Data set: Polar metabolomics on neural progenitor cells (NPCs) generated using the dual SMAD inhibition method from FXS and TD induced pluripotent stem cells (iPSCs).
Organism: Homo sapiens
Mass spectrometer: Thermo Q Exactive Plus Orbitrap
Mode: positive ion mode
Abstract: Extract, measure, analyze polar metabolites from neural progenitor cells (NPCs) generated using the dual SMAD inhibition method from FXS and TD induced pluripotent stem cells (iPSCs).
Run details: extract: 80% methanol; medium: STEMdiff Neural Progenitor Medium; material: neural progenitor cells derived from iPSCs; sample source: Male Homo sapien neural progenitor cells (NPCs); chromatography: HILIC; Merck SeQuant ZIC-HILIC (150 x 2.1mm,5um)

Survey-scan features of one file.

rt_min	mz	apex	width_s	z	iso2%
14.38	161.082	3.5e4	22	-	-
14.41	115.050	4.5e4	69	-	-
14.41	255.232	3.6e4	14	-	-
14.41	223.180	3.0e4	9	-	-
14.43	120.024	4.1e4	9	-	-
14.43	208.170	3.9e4	23	-	-
14.43	85.040	3.8e4	24	-	-
14.43	137.096	3.6e4	12	-	-
14.43	147.055	3.5e4	20	-	-
14.43	177.113	3.1e4	19	-	-
14.45	96.056	5.4e4	179	-	-
14.48	120.102	4.1e4	9	-	-
14.48	139.112	3.6e4	19	-	-
14.48	123.092	3.3e4	14	-	-
14.48	209.117	3.2e4	12	-	-
14.50	398.232	4.2e4	39	-	-
14.50	182.092	3.5e4	13	-	-
14.50	93.070	3.4e4	20	-	-
14.50	82.066	3.1e4	9	-	-
14.50	258.170	3.1e4	10	-	-
14.53	268.212	7.2e4	45	-	-
14.53	175.112	4.5e4	22	-	-
14.53	253.216	3.9e4	13	-	-
14.53	78.956	3.9e4	68	-	-
14.53	123.117	3.8e4	22	-	-
14.53	436.342	3.7e4	36	-	-
14.55	239.200	3.1e4	13	-	-
14.57	101.035	3.9e4	135	-	-
14.57	111.081	3.4e4	26	-	-
14.57	151.075	3.4e4	17	-	-
14.57	145.170	3.0e4	14	-	-
14.60	197.008	5.9e4	153	-	-
14.60	142.061	4.8e4	84	-	-
14.60	255.159	4.0e4	22	-	-
14.60	228.196	3.7e4	22	-	-
14.60	232.169	3.4e4	10	-	-
14.62	207.138	5.1e4	160	-	-
14.62	123.060	3.9e4	48	-	-
14.62	178.097	3.9e4	42	-	-
14.62	219.989	3.0e4	17	-	-
14.65	389.345	3.9e4	13	-	-
14.65	97.085	3.7e4	27	-	-
14.67	150.103	4.4e4	23	-	-
14.67	201.112	3.4e4	33	-	-
14.69	225.148	3.7e4	33	-	-
14.72	153.066	4.4e4	7	-	-
14.72	108.081	3.7e4	26	-	-
14.72	195.974	3.6e4	9	-	-
14.74	218.139	4.9e4	33	-	-
14.74	124.112	4.7e4	48	-	-
14.74	123.051	4.1e4	104	-	-
14.74	171.102	3.9e4	19	-	-
14.74	227.164	3.8e4	17	-	-
14.74	137.096	3.4e4	23	-	-
14.74	362.211	3.3e4	16	-	-
14.77	133.086	5.5e4	24	-	-
14.77	201.123	5.2e4	76	-	-
14.77	140.071	4.5e4	27	-	-
14.77	120.102	4.2e4	22	-	-
14.77	193.095	3.8e4	30	-	-
14.77	181.086	3.3e4	9	-	-
14.79	193.108	4.9e4	79	-	-
14.79	234.149	3.6e4	17	-	-
14.81	245.136	9.1e4	9	-	-
14.81	137.107	3.7e4	16	-	-
14.84	157.080	6.2e4	101	-	-
14.84	222.149	4.3e4	19	-	-
14.84	239.106	4.0e4	9	-	-
14.86	194.126	3.5e4	16	-	-
14.86	127.123	3.2e4	16	-	-
14.89	197.128	5.1e4	81	-	-
14.89	311.164	4.4e4	10	-	-
14.89	171.138	4.2e4	59	-	-
14.89	123.007	3.4e4	29	-	-
14.89	243.178	3.2e4	12	-	-
14.91	170.092	5.9e4	85	-	-
14.91	184.133	5.5e4	127	-	-
14.91	150.066	4.6e4	106	-	-
14.91	186.222	4.6e4	65	-	-
14.91	199.108	4.0e4	19	-	-
14.91	88.096	3.4e4	12	-	-
14.91	137.025	3.3e4	12	-	-
14.93	202.144	3.3e4	13	-	-
14.93	212.085	3.2e4	22	-	-
14.98	254.175	4.0e4	32	-	-
14.98	199.097	3.3e4	23	-	-
15.03	226.904	4.9e4	22	-	-
15.03	250.201	4.1e4	23	-	-
15.03	93.070	4.0e4	16	-	-
15.03	124.004	3.8e4	45	-	-
15.05	315.272	4.6e4	117	-	-
15.05	389.345	4.5e4	13	-	-
15.05	192.102	4.2e4	19	-	-
15.05	302.966	3.5e4	26	-	-
15.08	171.157	4.2e4	16	-	-
15.08	255.159	4.0e4	19	-	-
15.10	204.123	3.7e4	16	-	-
15.10	257.153	3.7e4	20	-	-
15.13	99.067	5.9e4	61	-	-
15.13	448.290	4.2e4	10	-	-
15.13	82.066	3.8e4	58	-	-
15.13	183.138	2.9e4	13	-	-
15.15	135.067	4.4e4	48	-	-
15.15	187.097	4.1e4	82	-	-
15.15	165.102	3.8e4	12	-	-
15.15	285.200	3.3e4	12	-	-
15.17	105.034	5.8e4	129	-	-
15.17	297.242	4.7e4	59	-	-
15.17	186.008	4.4e4	30	-	-
15.17	219.989	4.3e4	24	-	-
15.20	171.102	4.6e4	12	-	-
15.20	171.142	4.4e4	148	-	-
15.20	185.128	3.6e4	14	-	-
15.22	223.154	4.6e4	86	-	-
15.22	165.077	4.5e4	88	-	-
15.22	178.097	3.6e4	22	-	-
15.25	191.093	4.5e4	127	-	-
15.25	91.095	3.5e4	13	-	-
15.25	208.170	3.4e4	13	-	-
15.27	124.053	5.6e4	48	-	-
15.27	190.050	4.9e4	118	-	-
15.27	194.154	4.5e4	24	-	-
15.27	83.050	4.3e4	52	-	-
15.27	232.169	4.1e4	42	-	-
15.27	227.127	3.8e4	24	-	-
15.29	199.133	4.6e4	72	-	-
15.32	187.181	4.9e4	49	-	-
15.32	436.342	4.2e4	35	-	-
15.32	201.112	3.2e4	7	-	-
15.34	239.106	3.8e5	6	-	-
15.34	132.077	1.5e5	7	-	-
15.34	127.050	5.1e4	156	-	-
15.34	227.164	5.1e4	9	-	-
15.34	201.123	5.0e4	76	-	-
15.34	226.904	4.5e4	12	-	-
15.34	123.060	3.9e4	84	-	-
15.34	198.124	3.9e4	33	-	-
15.34	192.102	3.5e4	12	-	-
15.37	268.212	6.3e4	12	-	-
15.37	215.154	5.5e4	12	-	-
15.37	137.107	4.1e4	12	-	-
15.37	171.157	4.0e4	35	-	-
15.37	225.185	3.8e4	17	-	-
15.37	171.143	3.5e4	16	-	-
15.39	95.050	4.7e4	69	-	-
15.39	160.181	4.5e4	24	-	-
15.39	195.974	4.5e4	68	-	-
15.39	123.007	4.0e4	9	-	-
15.39	222.149	3.9e4	14	-	-
15.41	109.065	5.3e4	163	-	-
15.41	151.112	4.6e4	49	-	-
15.41	226.180	4.5e4	40	-	-
15.41	176.093	3.9e4	73	-	-
15.44	125.096	4.6e4	52	-	-
15.44	141.077	4.2e4	42	-	-
15.44	251.070	4.0e4	17	-	-
15.46	173.129	4.4e4	121	-	-
15.49	389.345	5.4e4	45	-	-
15.49	218.139	4.7e4	72	-	-
15.49	181.097	4.5e4	35	-	-
15.51	225.185	3.8e4	9	-	-
15.53	181.031	7.2e4	191	-	-
15.53	219.989	3.7e4	10	-	-
15.53	346.982	3.1e4	10	-	-
15.56	142.052	5.4e4	121	-	-
15.56	165.102	3.9e4	19	-	-
15.58	183.138	4.1e4	14	-	-
15.58	225.148	3.6e4	19	-	-
15.58	259.963	3.1e4	9	-	-
15.61	85.040	4.4e4	71	-	-
15.61	178.097	3.7e4	13	-	-
15.63	165.071	5.2e4	43	-	-
15.63	269.247	4.8e4	159	-	-
15.63	123.092	4.6e4	22	-	-
15.63	255.195	3.9e4	63	-	-
15.63	120.102	3.6e4	9	-	-
15.63	75.064	3.6e4	16	-	-
15.63	187.097	3.3e4	9	-	-
15.65	408.272	5.7e4	37	-	-
15.65	147.055	3.9e4	20	-	-
15.65	222.149	3.6e4	13	-	-
15.68	232.169	3.7e4	6	-	-
15.68	124.004	3.5e4	22	-	-
15.70	74.099	5.5e4	29	-	-
15.70	153.066	4.5e4	20	-	-
15.70	179.990	4.2e4	14	-	-
15.70	377.926	4.0e4	16	-	-
15.70	275.175	3.7e4	17	-	-
15.70	208.170	3.7e4	17	-	-
15.70	436.342	3.3e4	12	-	-
15.73	311.945	5.9e4	153	-	-
15.73	129.070	3.4e4	16	-	-
15.75	285.200	4.1e4	39	-	-
15.75	93.070	3.8e4	14	-	-
15.77	257.967	5.6e4	91	-	-
15.77	157.086	4.3e4	59	-	-
15.77	234.149	3.3e4	13	-	-
15.80	255.232	4.9e4	98	-	-
15.80	142.052	4.2e4	16	-	-
15.80	88.096	3.9e4	20	-	-
